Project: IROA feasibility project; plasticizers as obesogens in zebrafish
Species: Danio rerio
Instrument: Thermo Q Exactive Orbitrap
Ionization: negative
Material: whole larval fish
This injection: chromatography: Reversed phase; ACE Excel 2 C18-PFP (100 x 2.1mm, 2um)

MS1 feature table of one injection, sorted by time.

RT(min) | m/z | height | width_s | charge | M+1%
0.65 | 453.855 | 2.4e4 | 2 | - | -
0.65 | 841.819 | 2.3e4 | 1 | - | -
0.65 | 142.996 | 2.3e4 | 2 | - | -
0.65 | 260.903 | 2.3e4 | 2 | - | -
0.66 | 688.836 | 1.5e5 | 2 | - | -
0.66 | 196.947 | 1.5e5 | 2 | - | -
0.66 | 466.881 | 1.4e5 | 2 | - | -
0.66 | 416.882 | 1.3e5 | 2 | - | -
0.66 | 348.894 | 1.1e5 | 2 | - | -
0.66 | 350.897 | 7.4e4 | 3 | - | -
0.66 | 222.947 | 7.2e4 | 7 | - | -
0.66 | 600.838 | 6.5e4 | 2 | 1 | 37
0.66 | 418.883 | 6.4e4 | 2 | - | -
0.66 | 172.949 | 5.6e4 | 2 | - | -
0.66 | 804.807 | 4.8e4 | 2 | - | -
0.66 | 129.976 | 4.5e4 | 3 | - | -
0.66 | 686.818 | 4.5e4 | 2 | - | -
0.66 | 618.825 | 4.4e4 | 2 | - | -
0.66 | 636.817 | 3.7e4 | 1 | - | -
0.66 | 776.820 | 3.1e4 | 2 | - | -
0.66 | 414.867 | 2.9e4 | 2 | - | -
0.66 | 866.790 | 2.5e4 | 1 | - | -
0.66 | 814.793 | 2.5e4 | 1 | - | -
0.66 | 908.775 | 2.5e4 | 1 | - | -
0.66 | 195.986 | 2.5e4 | 1 | - | -
0.66 | 151.996 | 2.0e4 | 2 | - | -
0.66 | 664.849 | 1.6e5 | 3 | 1 | 20
0.66 | 322.903 | 1.5e5 | 1 | - | -
0.66 | 244.928 | 6.6e4 | 3 | - | -
0.66 | 292.951 | 4.7e4 | 3 | - | -
0.66 | 678.812 | 4.0e4 | 1 | - | -
0.66 | 426.925 | 3.8e4 | 3 | - | -
0.66 | 530.836 | 3.6e4 | 2 | - | -
0.66 | 482.856 | 3.5e4 | 2 | - | -
0.66 | 616.814 | 3.3e4 | 1 | - | -
0.66 | 730.823 | 3.2e4 | 1 | - | -
0.66 | 359.926 | 2.2e4 | 2 | - | -
0.66 | 470.925 | 2.0e4 | 3 | - | -
0.67 | 328.916 | 1.1e5 | 3 | - | -
0.67 | 306.907 | 7.1e4 | 2 | - | -
0.67 | 199.981 | 6.5e4 | 3 | - | -
0.67 | 338.878 | 6.2e4 | 1 | - | -
0.67 | 298.905 | 4.9e4 | 1 | - | -
0.67 | 662.838 | 4.8e4 | 1 | - | -
0.67 | 394.862 | 4.6e4 | 3 | - | -
0.67 | 568.833 | 4.0e4 | 2 | - | -
0.67 | 167.991 | 3.9e4 | 3 | - | -
0.67 | 680.819 | 3.9e4 | 1 | - | -
0.67 | 426.011 | 3.3e4 | 1 | - | -
0.67 | 380.006 | 2.7e4 | 1 | - | -
0.67 | 137.981 | 1.9e4 | 2 | - | -
0.67 | 270.890 | 8.5e4 | 1 | - | -
0.67 | 474.856 | 6.6e4 | 1 | - | -
0.67 | 211.981 | 6.1e4 | 4 | - | -
0.67 | 358.024 | 4.9e4 | 1 | - | -
0.67 | 456.868 | 4.8e4 | 1 | - | -
0.67 | 610.829 | 3.7e4 | 2 | - | -
0.67 | 312.020 | 2.3e4 | 1 | - | -
0.67 | 202.903 | 2.1e4 | 1 | - | -
0.67 | 109.986 | 2.0e4 | 2 | - | -
0.67 | 263.922 | 2.0e4 | 2 | - | -
0.67 | 390.902 | 1.3e5 | 1 | - | -
0.67 | 78.958 | 8.8e4 | 1 | - | -
0.67 | 307.997 | 8.6e4 | 1 | - | -
0.67 | 290.036 | 8.6e4 | 2 | - | -
0.67 | 542.843 | 4.6e4 | 2 | - | -
0.67 | 375.984 | 4.5e4 | 1 | - | -
0.67 | 342.896 | 3.8e4 | 2 | - | -
0.67 | 198.936 | 3.3e4 | 2 | - | -
0.67 | 382.874 | 3.1e4 | 1 | - | -
0.67 | 171.002 | 2.3e4 | 1 | - | -
0.67 | 176.044 | 2.2e4 | 1 | - | -
0.67 | 123.902 | 2.0e4 | 1 | - | -
0.68 | 126.944 | 1.5e5 | 3 | - | -
0.68 | 298.917 | 1.2e5 | 1 | - | -
0.68 | 270.902 | 8.8e4 | 1 | - | -
0.68 | 240.010 | 8.1e4 | 1 | - | -
0.68 | 172.970 | 7.9e4 | 5 | - | -
0.68 | 266.040 | 7.5e4 | 1 | - | -
0.68 | 180.931 | 7.1e4 | 1 | - | -
0.68 | 309.079 | 6.8e4 | 1 | - | -
0.68 | 366.904 | 6.8e4 | 1 | - | -
0.68 | 225.062 | 6.3e4 | 2 | - | -
0.68 | 300.931 | 5.7e4 | 1 | - | -
0.68 | 327.009 | 4.7e4 | 1 | - | -
0.68 | 207.999 | 4.4e4 | 1 | - | -
0.68 | 260.872 | 4.2e4 | 1 | - | -
0.68 | 148.954 | 3.6e4 | 2 | - | -
0.68 | 99.019 | 3.2e4 | 2 | - | -
0.68 | 454.879 | 2.9e4 | 1 | - | -
0.68 | 180.922 | 2.9e4 | 2 | - | -
0.68 | 112.004 | 2.8e4 | 3 | - | -
0.68 | 166.943 | 2.7e4 | 2 | - | -
0.68 | 300.913 | 2.2e4 | 1 | - | -
0.68 | 276.935 | 1.6e5 | 1 | - | -
0.68 | 216.012 | 1.3e5 | 1 | - | -
0.68 | 432.900 | 1.2e5 | 1 | - | -
0.68 | 223.994 | 1.2e5 | 1 | - | -
0.68 | 290.137 | 1.0e5 | 1 | - | -
0.68 | 238.902 | 8.9e4 | 1 | - | -
0.68 | 199.033 | 8.2e4 | 1 | - | -
0.68 | 170.944 | 8.0e4 | 4 | - | -
0.68 | 236.916 | 7.6e4 | 1 | - | -
0.68 | 214.934 | 5.4e4 | 1 | - | -
0.68 | 544.879 | 4.0e4 | 1 | - | -
0.68 | 223.985 | 3.8e4 | 1 | - | -
0.68 | 173.957 | 3.6e4 | 1 | - | -
0.68 | 285.081 | 3.3e4 | 1 | - | -
0.68 | 184.088 | 3.0e4 | 1 | - | -
0.68 | 244.887 | 2.8e4 | 1 | - | -
0.68 | 238.912 | 2.7e4 | 1 | - | -
0.68 | 392.879 | 2.3e4 | 4 | - | -
0.68 | 560.845 | 2.2e4 | 1 | - | -
0.68 | 140.986 | 1.5e5 | 2 | - | -
0.68 | 218.963 | 1.4e5 | 2 | - | -
0.68 | 222.916 | 1.2e5 | 1 | - | -
0.68 | 284.917 | 1.1e5 | 1 | - | -
0.68 | 310.902 | 1.1e5 | 2 | - | -
0.68 | 244.898 | 1.0e5 | 1 | - | -
0.68 | 212.020 | 7.8e4 | 1 | - | -
0.68 | 224.911 | 7.1e4 | 1 | - | -
0.68 | 370.868 | 6.4e4 | 3 | - | -
0.68 | 163.991 | 6.2e4 | 1 | - | -
0.68 | 202.012 | 4.7e4 | 1 | - | -
0.68 | 293.063 | 4.2e4 | 1 | - | -
0.68 | 274.021 | 3.8e4 | 1 | - | -
0.68 | 278.929 | 3.7e4 | 1 | - | -
0.68 | 74.024 | 3.6e4 | 5 | - | -
0.68 | 102.019 | 3.5e4 | 3 | - | -
0.68 | 252.039 | 3.4e4 | 2 | - | -
0.68 | 236.866 | 3.3e4 | 1 | - | -
0.68 | 246.894 | 3.3e4 | 1 | - | -
0.68 | 378.981 | 3.0e4 | 1 | - | -
0.68 | 291.982 | 2.9e4 | 1 | - | -
0.68 | 136.863 | 2.0e4 | 2 | - | -
0.69 | 98.955 | 1.4e5 | 3 | - | -
0.69 | 140.012 | 1.4e5 | 3 | - | -
0.69 | 198.917 | 1.3e5 | 2 | - | -
0.69 | 266.907 | 1.3e5 | 1 | - | -
0.69 | 136.962 | 1.1e5 | 2 | - | -
0.69 | 328.905 | 1.0e5 | 1 | - | -
0.69 | 232.924 | 9.6e4 | 2 | - | -
0.69 | 258.924 | 7.1e4 | 1 | - | -
0.69 | 234.869 | 6.1e4 | 1 | - | -
0.69 | 114.019 | 6.1e4 | 4 | - | -
0.69 | 268.903 | 5.2e4 | 1 | - | -
0.69 | 113.035 | 4.8e4 | 3 | - | -
0.69 | 426.883 | 4.6e4 | 2 | - | -
0.69 | 292.891 | 4.5e4 | 2 | - | -
0.69 | 189.005 | 4.1e4 | 1 | - | -
0.69 | 371.000 | 4.0e4 | 1 | - | -
0.69 | 204.905 | 3.9e4 | 1 | - | -
0.69 | 226.928 | 3.5e4 | 1 | - | -
0.69 | 456.843 | 3.3e4 | 1 | - | -
0.69 | 273.971 | 3.0e4 | 1 | - | -
0.69 | 251.005 | 3.0e4 | 1 | - | -
0.69 | 76.958 | 2.8e4 | 1 | - | -
0.69 | 386.863 | 2.6e4 | 1 | - | -
0.69 | 162.921 | 2.6e4 | 1 | - | -
0.69 | 136.953 | 2.5e4 | 1 | - | -
0.69 | 98.964 | 2.5e4 | 2 | - | -
0.69 | 236.932 | 2.5e4 | 2 | - | -
0.69 | 218.049 | 2.3e4 | 1 | - | -
0.69 | 97.959 | 2.1e4 | 1 | - | -
0.69 | 338.988 | 1.9e4 | 2 | - | -
0.69 | 226.918 | 1.9e4 | 1 | - | -
0.69 | 238.880 | 1.9e4 | 1 | - | -
0.69 | 174.947 | 1.5e5 | 2 | - | -
0.69 | 191.067 | 1.4e5 | 2 | - | -
0.69 | 136.918 | 1.2e5 | 2 | - | -
0.69 | 142.975 | 1.1e5 | 2 | - | -
0.69 | 241.011 | 1.1e5 | 2 | - | -
0.69 | 336.889 | 1.0e5 | 1 | - | -
0.69 | 235.985 | 1.0e5 | 2 | - | -
0.69 | 222.061 | 1.0e5 | 1 | - | -
0.69 | 156.916 | 9.8e4 | 2 | - | -
0.69 | 181.966 | 9.2e4 | 2 | - | -
0.69 | 74.961 | 9.2e4 | 2 | - | -
0.69 | 232.902 | 6.9e4 | 1 | - | -
0.69 | 150.887 | 6.3e4 | 2 | - | -
0.69 | 228.077 | 6.1e4 | 2 | - | -
0.69 | 434.864 | 5.6e4 | 1 | - | -
0.69 | 276.885 | 5.4e4 | 1 | - | -
0.69 | 224.921 | 5.1e4 | 2 | - | -
0.69 | 209.934 | 4.9e4 | 1 | - | -
0.69 | 262.953 | 4.6e4 | 2 | - | -
0.69 | 188.969 | 4.4e4 | 2 | - | -
0.69 | 332.846 | 4.3e4 | 1 | - | -
0.69 | 394.845 | 4.3e4 | 1 | - | -
0.69 | 364.889 | 4.2e4 | 1 | - | -
0.69 | 275.089 | 4.2e4 | 2 | - | -
0.69 | 172.899 | 4.1e4 | 1 | - | -
0.69 | 334.842 | 3.7e4 | 1 | - | -
0.69 | 272.842 | 3.3e4 | 1 | - | -
0.69 | 228.861 | 3.2e4 | 2 | - | -
0.69 | 243.956 | 3.1e4 | 1 | - | -
0.69 | 361.075 | 3.0e4 | 2 | - | -
0.69 | 270.845 | 2.9e4 | 1 | - | -
0.69 | 206.903 | 2.8e4 | 1 | - | -
0.69 | 231.955 | 2.5e4 | 2 | - | -
0.69 | 218.914 | 2.4e4 | 1 | - | -
0.69 | 318.877 | 2.0e4 | 1 | - | -
0.69 | 286.911 | 1.3e5 | 1 | 1 | 17
0.69 | 252.925 | 1.3e5 | 2 | - | -
0.69 | 353.095 | 1.2e5 | 2 | - | -
0.69 | 170.902 | 9.5e4 | 1 | - | -
0.69 | 243.966 | 9.0e4 | 2 | - | -
0.69 | 98.974 | 7.5e4 | 3 | - | -
0.69 | 108.902 | 7.3e4 | 2 | - | -
0.69 | 391.041 | 6.9e4 | 1 | - | -
0.69 | 340.931 | 5.5e4 | 1 | - | -
0.69 | 152.884 | 4.7e4 | 3 | - | -
0.69 | 349.018 | 4.5e4 | 3 | - | -
0.69 | 412.883 | 4.4e4 | 1 | - | -
0.69 | 290.861 | 3.9e4 | 1 | - | -
0.69 | 508.814 | 3.7e4 | 2 | 1 | 33
0.69 | 183.963 | 3.3e4 | 2 | - | -
0.69 | 352.859 | 3.2e4 | 1 | - | -
0.69 | 256.955 | 2.8e4 | 2 | - | -
0.69 | 341.944 | 2.7e4 | 1 | - | -
0.69 | 127.999 | 2.6e4 | 1 | - | -
0.69 | 478.876 | 2.4e4 | 2 | - | -
0.70 | 214.049 | 1.4e5 | 3 | - | -
0.70 | 263.099 | 1.2e5 | 2 | - | -
0.70 | 130.957 | 1.1e5 | 2 | - | -
0.70 | 271.083 | 1.0e5 | 2 | - | -
0.70 | 292.923 | 7.5e4 | 1 | - | -
0.70 | 390.867 | 6.8e4 | 2 | - | -
0.70 | 252.906 | 6.6e4 | 3 | - | -
0.70 | 357.001 | 5.8e4 | 2 | - | -
0.70 | 400.896 | 5.7e4 | 3 | - | -
0.70 | 424.856 | 5.4e4 | 1 | - | -
0.70 | 191.986 | 4.6e4 | 2 | - | -
0.70 | 312.892 | 4.4e4 | 1 | - | -
0.70 | 329.040 | 4.1e4 | 1 | - | -
0.70 | 138.915 | 3.9e4 | 2 | - | -
0.70 | 237.988 | 3.2e4 | 1 | - | -
0.70 | 228.921 | 3.2e4 | 1 | - | -
0.70 | 245.057 | 3.1e4 | 2 | - | -
0.70 | 79.956 | 2.7e4 | 1 | - | -
0.70 | 307.058 | 2.5e4 | 1 | - | -
0.70 | 250.860 | 2.4e4 | 1 | - | -
0.70 | 230.858 | 2.3e4 | 1 | - | -
0.70 | 251.979 | 2.3e4 | 1 | - | -
0.70 | 134.993 | 1.4e5 | 2 | - | -
0.70 | 221.984 | 1.2e5 | 2 | - | -
0.70 | 251.989 | 1.0e5 | 2 | - | -
0.70 | 230.006 | 7.8e4 | 2 | - | -
0.70 | 87.008 | 7.1e4 | 4 | - | -
0.70 | 234.913 | 5.4e4 | 1 | - | -
0.70 | 268.870 | 4.0e4 | 2 | - | -
0.70 | 170.893 | 3.2e4 | 1 | - | -
0.70 | 369.056 | 2.7e4 | 1 | - | -
0.70 | 289.034 | 2.5e4 | 3 | - | -
0.70 | 164.000 | 2.5e4 | 2 | - | -
0.70 | 628.748 | 2.4e4 | 2 | - | -
0.70 | 211.931 | 2.3e4 | 1 | - | -
0.70 | 550.769 | 2.3e4 | 2 | - | -
0.71 | 129.019 | 1.2e5 | 2 | - | -
0.71 | 189.989 | 1.2e5 | 3 | - | -
0.71 | 161.057 | 1.0e5 | 3 | - | -
0.71 | 244.007 | 6.3e4 | 3 | - | -
0.71 | 115.004 | 5.1e4 | 2 | - | -
0.71 | 218.078 | 4.6e4 | 3 | - | -
0.71 | 260.889 | 4.4e4 | 2 | - | -
0.71 | 152.002 | 3.2e4 | 2 | - | -
0.71 | 138.031 | 3.1e4 | 3 | - | -
0.71 | 120.002 | 3.0e4 | 1 | - | -
0.71 | 322.889 | 2.9e4 | 1 | - | -
0.71 | 426.854 | 2.2e4 | 3 | - | -
0.71 | 247.055 | 2.2e4 | 2 | - | -
0.71 | 222.842 | 2.1e4 | 2 | - | -
0.71 | 268.984 | 2.0e4 | 1 | - | -
0.71 | 206.870 | 1.1e5 | 2 | - | -
0.71 | 243.038 | 8.3e4 | 2 | - | -
0.71 | 179.029 | 5.1e4 | 2 | - | -
0.71 | 126.903 | 5.0e4 | 2 | - | -
0.71 | 90.018 | 4.8e4 | 1 | - | -
0.71 | 316.983 | 4.8e4 | 3 | - | -
0.71 | 265.020 | 4.3e4 | 1 | - | -
0.71 | 88.040 | 4.3e4 | 2 | - | -
0.71 | 214.003 | 3.3e4 | 1 | - | -
0.71 | 193.035 | 3.3e4 | 3 | - | -
0.71 | 261.001 | 3.2e4 | 1 | - | -
0.71 | 146.010 | 2.9e4 | 3 | - | -
0.71 | 430.835 | 2.7e4 | 3 | - | -
0.71 | 684.731 | 2.4e4 | 1 | - | -
0.71 | 288.950 | 1.3e5 | 1 | - | -
0.71 | 88.965 | 1.2e5 | 6 | - | -
0.71 | 181.038 | 8.8e4 | 2 | - | -
0.71 | 168.990 | 5.6e4 | 2 | 1 | 19
0.71 | 270.938 | 5.1e4 | 1 | - | -
0.71 | 158.892 | 3.1e4 | 2 | - | -
0.71 | 287.953 | 3.1e4 | 1 | - | -
0.71 | 254.903 | 2.2e4 | 3 | - | -
0.71 | 111.009 | 2.2e4 | 1 | - | -
0.71 | 218.896 | 2.0e4 | 2 | - | -
0.72 | 156.895 | 1.5e5 | 3 | - | -
0.72 | 256.975 | 1.3e5 | 2 | - | -
0.72 | 193.816 | 1.0e5 | 2 | - | -
0.72 | 301.012 | 8.8e4 | 1 | - | -
0.72 | 318.975 | 8.1e4 | 2 | - | -
0.72 | 229.012 | 6.9e4 | 3 | - | -
0.72 | 178.834 | 6.3e4 | 1 | - | -
0.72 | 385.090 | 4.7e4 | 1 | - | -
0.72 | 115.015 | 3.3e4 | 3 | - | -
0.72 | 332.975 | 3.0e4 | 2 | - | -
0.72 | 260.969 | 2.8e4 | 1 | - | -
0.72 | 220.032 | 2.7e4 | 1 | - | -
0.72 | 211.971 | 2.4e4 | 1 | - | -
0.72 | 205.953 | 2.3e4 | 2 | - | -
0.72 | 255.822 | 2.3e4 | 1 | - | -
0.72 | 188.067 | 2.2e4 | 2 | - | -
0.72 | 280.035 | 2.0e4 | 1 | - | -
0.72 | 146.059 | 1.9e4 | 2 | - | -
0.72 | 295.047 | 1.3e5 | 1 | - | -
0.72 | 278.980 | 1.1e5 | 2 | - | -
0.72 | 164.836 | 9.0e4 | 2 | - | -
0.72 | 78.918 | 8.4e4 | 2 | - | -
0.72 | 231.977 | 8.0e4 | 1 | - | -
0.72 | 127.051 | 6.9e4 | 2 | - | -
0.72 | 198.888 | 5.6e4 | 3 | - | -
0.72 | 269.051 | 5.6e4 | 3 | - | -
0.72 | 168.043 | 5.4e4 | 2 | - | -
0.72 | 170.975 | 4.5e4 | 1 | - | -
0.72 | 276.040 | 3.7e4 | 1 | - | -
0.72 | 272.054 | 3.5e4 | 3 | - | -
0.72 | 128.900 | 2.8e4 | 2 | - | -
0.72 | 260.980 | 2.8e4 | 2 | - | -
0.72 | 183.036 | 2.7e4 | 2 | - | -
0.72 | 277.984 | 2.6e4 | 1 | - | -
0.72 | 233.978 | 2.2e4 | 1 | - | -
0.72 | 254.962 | 2.1e4 | 1 | - | -
0.72 | 257.819 | 2.0e4 | 1 | - | -
0.72 | 367.067 | 1.9e4 | 1 | - | -
0.72 | 188.907 | 1.9e4 | 2 | - | -
0.72 | 310.992 | 1.3e5 | 2 | - | -
0.72 | 223.036 | 6.9e4 | 1 | - | -
0.72 | 215.996 | 6.9e4 | 5 | - | -
0.72 | 280.975 | 5.6e4 | 1 | - | -
0.72 | 223.045 | 5.2e4 | 3 | - | -
0.72 | 279.980 | 4.8e4 | 1 | - | -
0.72 | 228.064 | 4.3e4 | 2 | - | -
0.72 | 217.047 | 3.1e4 | 2 | - | -
0.72 | 99.019 | 2.8e4 | 2 | - | -
0.72 | 174.829 | 2.0e4 | 1 | - | -
0.73 | 172.005 | 7.5e4 | 5 | - | -
0.73 | 170.833 | 5.4e4 | 4 | - | -
0.73 | 172.831 | 4.5e4 | 2 | - | -
0.73 | 168.836 | 3.8e4 | 3 | - | -
0.73 | 212.961 | 3.4e4 | 2 | - | -
0.73 | 377.086 | 3.1e4 | 2 | - | -
0.73 | 173.020 | 2.0e4 | 2 | - | -
0.73 | 118.992 | 2.0e4 | 10 | - | -
0.73 | 239.008 | 1.6e5 | 2 | - | -
0.73 | 174.986 | 1.5e5 | 2 | - | -
0.73 | 245.043 | 7.4e4 | 2 | - | -
0.73 | 148.990 | 7.3e4 | 3 | - | -
0.73 | 166.924 | 7.2e4 | 2 | - | -
0.73 | 136.932 | 5.4e4 | 2 | - | -
0.73 | 71.013 | 4.9e4 | 3 | - | -
0.73 | 125.873 | 2.3e4 | 2 | - | -
0.73 | 264.991 | 2.0e4 | 2 | - | -
0.73 | 139.997 | 1.1e5 | 1 | - | -
0.73 | 130.996 | 6.0e4 | 1 | - | -
0.73 | 204.005 | 5.8e4 | 2 | - | -
0.73 | 208.917 | 5.7e4 | 3 | - | -
0.73 | 186.038 | 4.5e4 | 2 | - | -
0.73 | 189.005 | 3.9e4 | 2 | - | -
0.73 | 257.039 | 3.5e4 | 2 | - | -
0.73 | 278.015 | 3.1e4 | 2 | - | -
0.73 | 164.947 | 3.0e4 | 2 | - | -
0.73 | 226.928 | 2.9e4 | 2 | - | -
0.73 | 181.072 | 2.9e4 | 2 | - | -
0.73 | 138.988 | 2.8e4 | 1 | - | -
0.73 | 234.026 | 2.7e4 | 2 | - | -
0.73 | 144.028 | 2.5e4 | 2 | - | -
0.73 | 180.900 | 2.5e4 | 2 | - | -
0.73 | 121.012 | 2.3e4 | 3 | - | -
0.73 | 153.015 | 2.3e4 | 2 | - | -
0.73 | 285.019 | 2.2e4 | 1 | - | -
0.74 | 160.990 | 1.3e5 | 3 | - | -
0.74 | 119.035 | 1.1e5 | 2 | - | -
0.74 | 178.018 | 1.1e5 | 2 | - | -
0.74 | 261.041 | 1.1e5 | 2 | - | -
0.74 | 221.009 | 1.0e5 | 2 | - | -
0.74 | 101.024 | 1.0e5 | 3 | - | -
0.74 | 173.990 | 8.1e4 | 3 | - | -
0.74 | 113.024 | 7.4e4 | 3 | - | -
0.74 | 283.015 | 7.1e4 | 2 | - | -
0.74 | 220.012 | 6.8e4 | 2 | - | -
0.74 | 213.049 | 6.3e4 | 2 | - | -
0.74 | 200.009 | 6.3e4 | 2 | - | -
0.74 | 216.012 | 5.7e4 | 3 | - | -
0.74 | 147.008 | 5.3e4 | 2 | - | -
0.74 | 292.072 | 4.5e4 | 2 | - | -
0.74 | 242.010 | 4.1e4 | 2 | - | -
0.74 | 220.029 | 4.1e4 | 2 | - | -
0.74 | 109.008 | 4.0e4 | 2 | - | -
0.74 | 103.001 | 3.7e4 | 2 | - | -
